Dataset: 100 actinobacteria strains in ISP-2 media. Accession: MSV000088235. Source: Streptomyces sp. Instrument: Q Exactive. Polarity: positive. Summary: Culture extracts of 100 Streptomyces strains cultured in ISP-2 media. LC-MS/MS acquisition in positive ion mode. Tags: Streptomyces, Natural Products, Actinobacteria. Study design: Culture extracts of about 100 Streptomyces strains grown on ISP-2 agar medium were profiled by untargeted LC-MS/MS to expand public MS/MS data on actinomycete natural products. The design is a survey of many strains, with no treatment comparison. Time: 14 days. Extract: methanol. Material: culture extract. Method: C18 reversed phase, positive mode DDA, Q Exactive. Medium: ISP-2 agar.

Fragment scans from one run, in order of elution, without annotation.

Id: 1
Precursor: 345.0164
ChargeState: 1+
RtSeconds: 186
msms:
  145.028: 0.19
  192.958: 0.13
  218.974: 0.25
  228.979: 0.11
  233.984: 0.06
  236.984: 0.31
  241.990: 0.09
  254.994: 0.13
  260.000: 0.22
  269.983: 0.08
  271.115: 0.06
  278.011: 0.10
  280.974: 1.00
  281.977: 0.06
  298.985: 0.19
  301.027: 0.07
  303.990: 0.67
  304.993: 0.06
  314.057: 0.06
  314.071: 0.06
  321.978: 0.06
  345.015: 0.07

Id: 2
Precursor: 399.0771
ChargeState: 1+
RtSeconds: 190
msms:
  120.003: 0.25
  135.003: 0.10
  164.029: 0.50
  192.024: 0.28
  211.107: 0.05
  226.009: 0.18
  236.050: 0.47
  237.086: 0.05
  265.019: 0.04
  283.030: 0.86
  284.033: 0.06
  309.045: 0.15
  327.056: 1.00
  328.060: 0.10
  337.103: 0.05
  355.051: 0.21
  399.077: 0.17

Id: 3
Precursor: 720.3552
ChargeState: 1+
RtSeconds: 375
msms:
  108.044: 0.15
  109.028: 0.06
  126.055: 1.00
  144.065: 0.05
  206.021: 0.25
  224.032: 0.07
  261.037: 0.05
  333.057: 0.04
  368.074: 0.14

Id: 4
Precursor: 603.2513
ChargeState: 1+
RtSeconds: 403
msms:
  286.990: 1.00
  299.258: 0.29
  423.188: 0.09
  603.252: 0.34

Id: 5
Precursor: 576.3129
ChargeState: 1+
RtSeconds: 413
msms:
  155.010: 0.14
  299.258: 1.00
  300.261: 0.11

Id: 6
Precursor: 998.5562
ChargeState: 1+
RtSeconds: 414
msms:
  268.263: 0.05
  299.258: 1.00
  300.261: 0.10
  379.224: 0.11
  422.266: 0.16
  440.277: 0.08

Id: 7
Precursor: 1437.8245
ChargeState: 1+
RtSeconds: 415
msms:
  268.263: 0.04
  299.258: 1.00
  379.224: 0.13
  422.266: 0.45
  440.277: 0.40

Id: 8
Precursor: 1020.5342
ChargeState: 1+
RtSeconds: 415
msms:
  283.019: 0.08
  299.258: 0.09
  401.206: 0.50
  419.217: 1.00
  420.221: 0.08
  462.259: 0.85
  463.262: 0.08
  581.270: 0.38
  582.272: 0.04

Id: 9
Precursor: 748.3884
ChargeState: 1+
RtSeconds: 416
msms:
  108.044: 0.15
  109.028: 0.06
  126.055: 1.00
  127.058: 0.04
  144.066: 0.05
  206.021: 0.28
  224.032: 0.08
  243.026: 0.05
  261.037: 0.04
  333.058: 0.04
  368.074: 0.13

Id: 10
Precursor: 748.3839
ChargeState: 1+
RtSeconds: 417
msms:
  108.044: 0.16
  109.028: 0.05
  126.055: 1.00
  144.065: 0.06
  206.021: 0.29
  224.032: 0.08
  261.037: 0.05
  368.074: 0.12

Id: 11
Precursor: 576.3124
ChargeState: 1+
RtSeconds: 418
msms:
  155.010: 0.15
  299.258: 1.00
  300.261: 0.11

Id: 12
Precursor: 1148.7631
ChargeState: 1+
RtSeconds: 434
msms:
  155.010: 0.12
  167.118: 0.06
  168.138: 0.17
  195.113: 0.16
  284.196: 0.06
  298.212: 0.06
  308.197: 0.51
  313.274: 0.54
  314.207: 0.10
  314.277: 0.41
  315.280: 0.15
  393.286: 0.11
  397.282: 0.08
  409.281: 0.06
  421.281: 0.75
  439.327: 0.07
  492.318: 1.00
  493.320: 0.07
  563.392: 0.08
  591.386: 0.56
  704.471: 0.30
  817.553: 0.07

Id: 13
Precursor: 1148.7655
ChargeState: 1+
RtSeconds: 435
msms:
  155.010: 0.09
  167.118: 0.06
  168.138: 0.13
  195.113: 0.19
  296.197: 0.08
  308.197: 0.58
  313.274: 0.40
  314.207: 0.08
  314.277: 0.27
  315.280: 0.12
  393.285: 0.11
  397.281: 0.08
  421.281: 0.88
  422.283: 0.06
  492.318: 1.00
  493.320: 0.11
  563.391: 0.10
  591.386: 0.57
  592.392: 0.07
  704.470: 0.29
  705.472: 0.06
  817.556: 0.07

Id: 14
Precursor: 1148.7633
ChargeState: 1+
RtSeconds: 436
msms:
  155.010: 0.07
  167.118: 0.06
  168.138: 0.12
  195.113: 0.19
  284.197: 0.08
  296.197: 0.07
  298.212: 0.05
  308.197: 0.60
  313.274: 0.29
  314.207: 0.08
  314.277: 0.23
  315.279: 0.07
  393.286: 0.10
  397.281: 0.11
  421.281: 0.70
  439.328: 0.07
  492.318: 1.00
  493.321: 0.09
  563.389: 0.09
  591.386: 0.63
  676.475: 0.05
  704.470: 0.30

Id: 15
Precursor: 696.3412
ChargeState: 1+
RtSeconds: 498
msms:
  393.086: 0.04
  525.180: 0.28
  526.182: 0.05
  581.242: 1.00
  582.246: 0.16
  637.305: 0.31
  638.309: 0.06
